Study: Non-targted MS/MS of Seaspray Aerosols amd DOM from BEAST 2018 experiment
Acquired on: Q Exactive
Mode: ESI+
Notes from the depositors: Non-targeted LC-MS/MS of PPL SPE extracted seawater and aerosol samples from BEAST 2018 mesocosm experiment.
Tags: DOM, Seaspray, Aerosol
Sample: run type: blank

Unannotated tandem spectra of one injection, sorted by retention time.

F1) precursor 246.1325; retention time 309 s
strong (>30%): 171.013 197.065 223.117
medium (5-30%): 153.003 155.018 176.971 179.054 181.070 194.982 205.106
weak (<5%): 128.950 204.965 220.080

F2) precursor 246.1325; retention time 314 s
strong (>30%): 171.013 197.065 223.117
medium (5-30%): 153.002 155.018 176.971 179.054 205.106
weak (<5%): 181.070 220.081

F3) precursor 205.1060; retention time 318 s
strong (>30%): 113.963 131.974 149.023 171.013 197.065
medium (5-30%): 107.085 119.978 121.957 128.950 146.960 153.003 154.989 155.018 176.971
weak (<5%): 163.967

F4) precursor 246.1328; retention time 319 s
strong (>30%): 171.013 197.065 223.117
medium (5-30%): 153.002 155.018 179.054 181.070 205.106 220.081
weak (<5%): 194.029

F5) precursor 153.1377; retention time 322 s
strong (>30%): 153.138
medium (5-30%): 89.001 98.007 101.010 112.017 117.959
weak (<5%): 79.996 88.004 100.014 118.967 135.969 140.974

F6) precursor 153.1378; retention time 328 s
strong (>30%): 153.138
medium (5-30%): 89.001 98.007 101.011 112.017
weak (<5%): 79.996 88.004 100.014 110.016 117.959 118.967 135.969 140.975

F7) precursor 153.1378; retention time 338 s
strong (>30%): 153.138
medium (5-30%): 89.001 98.007 112.017
weak (<5%): 79.996 88.004 100.014 101.011 117.959 118.967 135.969 140.975

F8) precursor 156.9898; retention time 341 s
strong (>30%): 115.963 133.974
medium (5-30%): 92.947 139.068 141.047 156.990

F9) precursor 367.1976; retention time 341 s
strong (>30%): 124.937 367.197
medium (5-30%): 98.984 142.947 255.072
weak (<5%): 109.101 121.865 184.121 203.130 204.248 255.096

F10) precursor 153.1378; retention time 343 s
strong (>30%): 153.138
medium (5-30%): 89.001 98.007 112.017
weak (<5%): 79.996 88.004 100.014 101.011 117.959 118.967 135.969 140.975

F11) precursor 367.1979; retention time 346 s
strong (>30%): 124.937 367.196
medium (5-30%): 98.984 142.947 255.072
weak (<5%): 281.233 324.314 349.147

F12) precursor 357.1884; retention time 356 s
strong (>30%): 327.176 357.189
medium (5-30%): 83.085 185.153 209.078 297.166
weak (<5%): 81.070 125.133 197.077 297.094 327.214 339.232 339.344

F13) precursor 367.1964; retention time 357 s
strong (>30%): 124.937 367.197
medium (5-30%): 98.984 142.947 255.072
weak (<5%): 85.065 91.867 95.085 184.887 326.340 331.264 349.148 350.298

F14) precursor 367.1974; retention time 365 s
strong (>30%): 124.937 367.197
medium (5-30%): 98.984 142.947 255.072
weak (<5%): 91.865 95.085 133.101 255.097 291.018 326.341 349.214

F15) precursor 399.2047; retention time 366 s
strong (>30%): 199.072 287.124
medium (5-30%): 83.085 98.984 101.096 113.095 143.010 171.004 189.015 299.159 315.155

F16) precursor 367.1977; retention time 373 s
strong (>30%): 124.937 367.198
medium (5-30%): 98.983 142.947 255.072
weak (<5%): 91.866 123.041 243.761 255.097 326.341

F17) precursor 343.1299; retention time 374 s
strong (>30%): 343.129
medium (5-30%): 81.070 163.075 253.139 283.149 313.160 325.214
weak (<5%): 105.033 115.011 123.947

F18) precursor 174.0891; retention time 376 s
strong (>30%): 92.036 133.063 174.089
medium (5-30%): 106.052 111.055 132.055 147.078 150.974
weak (<5%): 107.047 134.071 165.007

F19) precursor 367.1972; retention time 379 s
strong (>30%): 124.937 367.197
medium (5-30%): 98.984 142.948 255.072
weak (<5%): 83.085 255.097 299.122 326.340

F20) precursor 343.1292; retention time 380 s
strong (>30%): 343.130
medium (5-30%): 283.150 313.161
weak (<5%): 81.070 231.138 267.224

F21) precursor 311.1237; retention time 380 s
strong (>30%): 142.938 270.278 311.125
medium (5-30%): 239.051

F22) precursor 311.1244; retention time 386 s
strong (>30%): 142.938 311.124
medium (5-30%): 239.051 270.278
weak (<5%): 293.239

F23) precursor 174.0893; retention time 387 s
strong (>30%): 92.036 133.063 174.089
medium (5-30%): 106.052 111.055 132.055 150.974
weak (<5%): 94.052 134.071 147.078 165.008

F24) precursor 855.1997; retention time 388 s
strong (>30%): 855.202
medium (5-30%): 311.125 379.112 447.098
weak (<5%): 90.976 91.057 91.866 95.023 101.889 158.963 226.950 240.140 259.050 357.066 847.204

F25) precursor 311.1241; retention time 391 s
strong (>30%): 142.938 270.278 311.124
medium (5-30%): 239.052
weak (<5%): 270.311

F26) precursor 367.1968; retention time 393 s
strong (>30%): 124.937 367.198
medium (5-30%): 98.984 142.948 255.072
weak (<5%): 123.041 128.023 162.997 293.972 299.121 337.098 342.289 344.781

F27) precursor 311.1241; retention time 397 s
strong (>30%): 142.938 311.124
medium (5-30%): 239.051 270.278 270.314 293.240
weak (<5%): 123.041 175.033 237.108

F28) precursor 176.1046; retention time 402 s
strong (>30%): 134.070 135.078 176.105
medium (5-30%): 82.052 94.052 95.060 135.002 153.088
weak (<5%): 93.044 108.068 161.081

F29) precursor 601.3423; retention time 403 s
strong (>30%): 601.337
medium (5-30%): 175.072 471.341 486.364
weak (<5%): 123.041 142.938 452.916 487.373 513.357 515.229

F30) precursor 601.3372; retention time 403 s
strong (>30%): 601.337
medium (5-30%): 175.072 471.341 486.365
weak (<5%): 89.059

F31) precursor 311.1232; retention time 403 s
strong (>30%): 142.938 311.123
medium (5-30%): 123.041 175.034 237.108 239.051 270.278 270.315 293.240
weak (<5%): 105.069

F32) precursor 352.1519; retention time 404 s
strong (>30%): 142.938 311.125
medium (5-30%): 155.142 185.152

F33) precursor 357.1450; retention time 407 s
strong (>30%): 327.176 357.145
medium (5-30%): 83.085 123.041 185.153 209.077 283.114 297.166
weak (<5%): 137.056 327.216

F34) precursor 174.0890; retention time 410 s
strong (>30%): 92.036 133.063 174.089
medium (5-30%): 106.052 111.055 132.055 147.078 150.974
weak (<5%): 134.071 165.007

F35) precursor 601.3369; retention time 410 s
strong (>30%): 601.341
medium (5-30%): 545.378
weak (<5%): 91.868 110.037 166.808 374.974 548.075

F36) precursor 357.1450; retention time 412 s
strong (>30%): 327.176 357.145
medium (5-30%): 83.085 123.041 185.153 209.077 297.166
weak (<5%): 137.056 197.076 265.103 297.093

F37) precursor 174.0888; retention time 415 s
strong (>30%): 92.036 133.063 174.089
medium (5-30%): 111.055 147.078 150.974
weak (<5%): 106.052 107.047 132.055 134.071 165.007

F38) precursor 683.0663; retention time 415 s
strong (>30%): 343.130 411.117
medium (5-30%): 90.976 344.131 479.102

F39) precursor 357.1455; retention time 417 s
strong (>30%): 327.176 357.145
medium (5-30%): 83.085 123.041 137.056 185.153 209.077 283.114 297.166 327.139
weak (<5%): 91.866 197.077 265.103 297.094

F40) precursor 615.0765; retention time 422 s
strong (>30%): 343.129 411.116
medium (5-30%): 90.976
weak (<5%): 158.963 479.104

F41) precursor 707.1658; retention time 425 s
strong (>30%): 707.164
medium (5-30%): 125.034 286.266 343.128 439.202 496.268 552.322 608.388 666.269
weak (<5%): 84.106

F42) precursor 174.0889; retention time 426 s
strong (>30%): 92.036 133.063 174.089
medium (5-30%): 111.054 132.055 147.078 150.974 165.007
weak (<5%): 106.052 107.047 134.070

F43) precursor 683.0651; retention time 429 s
strong (>30%): 343.129 411.117
medium (5-30%): 344.132 479.102
weak (<5%): 384.157

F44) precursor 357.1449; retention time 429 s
strong (>30%): 327.176 357.145
medium (5-30%): 83.085 91.867 297.165
weak (<5%): 109.967 114.114 152.005

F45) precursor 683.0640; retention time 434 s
strong (>30%): 343.129 411.117
medium (5-30%): 344.133 479.104

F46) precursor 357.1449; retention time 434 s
strong (>30%): 327.177 357.145
medium (5-30%): 91.867 185.152 297.166
weak (<5%): 111.904 123.862 189.165

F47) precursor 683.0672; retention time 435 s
strong (>30%): 343.129 411.116
medium (5-30%): 344.133 479.104

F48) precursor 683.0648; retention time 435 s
strong (>30%): 343.129 411.116
medium (5-30%): 344.132 479.104
weak (<5%): 90.976

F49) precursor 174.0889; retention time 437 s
strong (>30%): 92.036 133.063 174.089
medium (5-30%): 106.052 111.055 132.055 147.078 150.974 165.007
weak (<5%): 134.070

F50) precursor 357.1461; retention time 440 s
strong (>30%): 357.145
medium (5-30%): 327.175
weak (<5%): 76.950 83.085 103.953 185.153 297.166

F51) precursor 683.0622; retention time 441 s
strong (>30%): 343.130 411.117
medium (5-30%): 344.132 479.103

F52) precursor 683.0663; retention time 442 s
strong (>30%): 343.129 411.117
medium (5-30%): 344.133 479.105
weak (<5%): 90.976

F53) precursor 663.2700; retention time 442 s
strong (>30%): 343.130 663.269
medium (5-30%): 439.200 495.263 551.325
weak (<5%): 383.139

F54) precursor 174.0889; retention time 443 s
strong (>30%): 92.036 133.063 174.089
medium (5-30%): 106.052 111.055 150.974 165.008
weak (<5%): 107.047 132.055 134.071 147.078

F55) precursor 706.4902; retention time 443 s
strong (>30%): 383.138 439.201 495.263 551.324 607.388 663.448
medium (5-30%): 327.076 345.130 665.270
weak (<5%): 343.130

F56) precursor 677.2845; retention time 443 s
strong (>30%): 343.130 357.145 677.285
medium (5-30%): 343.171 609.338

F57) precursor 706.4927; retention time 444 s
strong (>30%): 383.138 439.201 495.263 551.326 607.387 663.450
medium (5-30%): 327.076

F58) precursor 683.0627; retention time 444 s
strong (>30%): 343.130 411.117
medium (5-30%): 344.134 479.103
weak (<5%): 90.976

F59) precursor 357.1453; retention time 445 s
strong (>30%): 357.145
medium (5-30%): 327.177
weak (<5%): 91.868 106.945 185.153 297.165 304.335 350.695

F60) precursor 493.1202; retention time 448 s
strong (>30%): 357.145
medium (5-30%): 343.130 425.131

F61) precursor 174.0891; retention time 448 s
strong (>30%): 92.036 133.063 174.089
medium (5-30%): 106.052 111.055 132.055 147.078 150.974 165.007
weak (<5%): 107.047 134.070

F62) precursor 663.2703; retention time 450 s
strong (>30%): 343.130 495.263 663.269
medium (5-30%): 327.076 383.139 439.201 551.325 607.388

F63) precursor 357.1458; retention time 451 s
strong (>30%): 357.145
medium (5-30%): 327.174
weak (<5%): 209.077 305.242 344.272

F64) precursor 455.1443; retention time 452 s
strong (>30%): 166.938 331.198 375.189
medium (5-30%): 86.982 130.971 142.938 346.133 373.160
weak (<5%): 344.896 345.128 402.363

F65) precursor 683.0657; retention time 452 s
strong (>30%): 343.130 411.117
medium (5-30%): 479.104
weak (<5%): 90.976

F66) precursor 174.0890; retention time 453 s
strong (>30%): 92.036 133.063 174.089
medium (5-30%): 106.052 111.055 132.055 150.974 165.007
weak (<5%): 134.071 147.078

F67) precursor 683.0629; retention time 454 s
strong (>30%): 343.129 411.117
medium (5-30%): 479.103
weak (<5%): 90.976

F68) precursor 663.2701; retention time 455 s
strong (>30%): 343.130 663.270
medium (5-30%): 495.263 551.326
weak (<5%): 439.202 607.390

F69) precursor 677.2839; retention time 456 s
strong (>30%): 343.130 357.145 677.286
weak (<5%): 609.332

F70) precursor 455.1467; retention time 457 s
strong (>30%): 166.938 331.199 375.189
medium (5-30%): 86.981 130.971 346.130 349.106 373.161 424.115 455.147
weak (<5%): 130.961 178.846 270.253 292.940 406.188 406.335 411.152

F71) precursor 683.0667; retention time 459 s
strong (>30%): 343.129 411.117
medium (5-30%): 90.976 479.104

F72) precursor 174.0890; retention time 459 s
strong (>30%): 92.036 133.063 174.089
medium (5-30%): 106.052 111.055 132.055 147.078 150.974 165.007
weak (<5%): 107.047 134.071 146.997

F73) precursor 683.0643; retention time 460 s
strong (>30%): 343.130 411.116
medium (5-30%): 479.104
weak (<5%): 90.976

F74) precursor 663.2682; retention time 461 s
strong (>30%): 343.129 663.269
medium (5-30%): 439.199 495.263
weak (<5%): 551.323
